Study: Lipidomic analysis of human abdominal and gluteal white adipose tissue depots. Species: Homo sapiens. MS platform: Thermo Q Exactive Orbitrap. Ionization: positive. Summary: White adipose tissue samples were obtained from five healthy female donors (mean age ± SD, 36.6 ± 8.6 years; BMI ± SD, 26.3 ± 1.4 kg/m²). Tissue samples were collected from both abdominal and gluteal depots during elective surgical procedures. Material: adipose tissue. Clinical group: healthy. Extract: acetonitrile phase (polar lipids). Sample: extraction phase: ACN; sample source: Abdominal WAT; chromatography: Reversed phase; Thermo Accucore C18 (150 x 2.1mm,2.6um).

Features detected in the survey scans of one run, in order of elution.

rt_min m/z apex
33.24 622.8963 4.2e4
33.24 606.8040 4.0e4
33.24 313.9112 3.8e4
33.24 417.8480 3.4e4
33.24 341.8623 3.3e4
33.24 279.0331 3.0e4
33.24 384.7971 3.0e4
33.24 726.2579 2.9e4
33.24 612.7616 2.7e4
33.24 360.8934 2.7e4
33.24 458.8609 2.7e4
33.24 503.4154 2.5e4
33.24 371.8659 2.4e4
33.24 354.9376 2.3e4
33.24 766.6590 2.0e4
33.29 300.0249 5.3e4
33.29 532.8622 4.8e4
33.29 376.8212 3.2e4
33.29 373.9693 2.7e4
33.29 300.8354 2.5e4
33.29 696.7267 2.2e4
33.33 600.8834 4.5e4
33.33 381.8994 4.2e4
33.33 463.8909 2.3e4
33.33 744.0694 2.3e4
33.33 436.8801 2.2e4
33.38 464.8746 7.1e4
33.38 307.9548 4.6e4
33.38 593.5456 4.0e4
33.38 645.0765 4.0e4
33.38 456.9443 3.4e4
33.38 280.9939 3.3e4
33.38 316.9293 2.8e4
33.38 628.7402 2.8e4
33.38 530.3725 2.2e4
33.38 351.2539 2.2e4
33.42 292.9429 4.1e4
33.42 338.9244 2.6e4
33.42 351.9869 2.4e4
33.42 360.2388 2.4e4
33.47 348.9201 4.2e4
33.47 357.9558 3.4e4
33.47 690.7712 3.0e4
33.47 370.9157 2.8e4
33.47 436.9296 2.3e4
33.47 318.1918 2.2e4
33.52 367.9646 4.2e4
33.52 266.9281 3.8e4
33.52 623.2303 3.4e4
33.52 376.8720 3.0e4
33.52 315.9088 2.8e4
33.52 292.9864 2.7e4
33.52 259.1186 2.6e4
33.52 496.8233 2.4e4
33.52 288.1813 2.4e4
33.52 727.6291 2.2e4
33.52 296.8647 2.0e4
33.52 329.1964 2.0e4
33.56 752.7418 2.3e4
33.56 577.5206 2.2e4
33.56 668.7755 2.2e4
33.56 594.8329 2.0e4
33.61 284.9388 3.9e4
33.61 323.1857 2.3e4
33.61 710.6296 2.1e4
33.65 637.4046 3.3e4
33.65 486.8089 3.0e4
33.65 546.8659 2.9e4
33.65 820.7395 2.7e4
33.65 445.9609 2.2e4
33.65 696.4405 2.2e4
33.65 285.1338 2.1e4
33.65 257.1005 2.1e4
33.70 385.9034 3.7e4
33.70 348.9330 3.3e4
33.70 433.8980 2.2e4
33.70 362.2545 2.2e4
33.74 610.8106 3.3e4
33.74 274.9757 3.0e4
33.74 527.8696 2.8e4
33.74 296.2436 2.5e4
33.74 484.8955 2.3e4
33.79 652.2471 2.6e4
33.79 542.8243 2.3e4
33.79 684.7536 2.3e4
33.79 351.2538 1.9e4
33.84 430.8746 3.2e4
33.84 565.8301 2.6e4
33.84 354.8860 2.3e4
33.88 542.4079 2.9e4
33.88 347.8995 2.7e4
33.88 678.7985 2.7e4
33.88 372.3110 2.4e4
33.93 313.1644 2.3e4
33.93 304.1762 2.2e4
33.97 666.9227 2.3e4
33.97 339.2537 2.2e4
33.97 640.5163 2.0e4
33.97 390.2495 1.9e4
34.02 279.1962 2.4e4
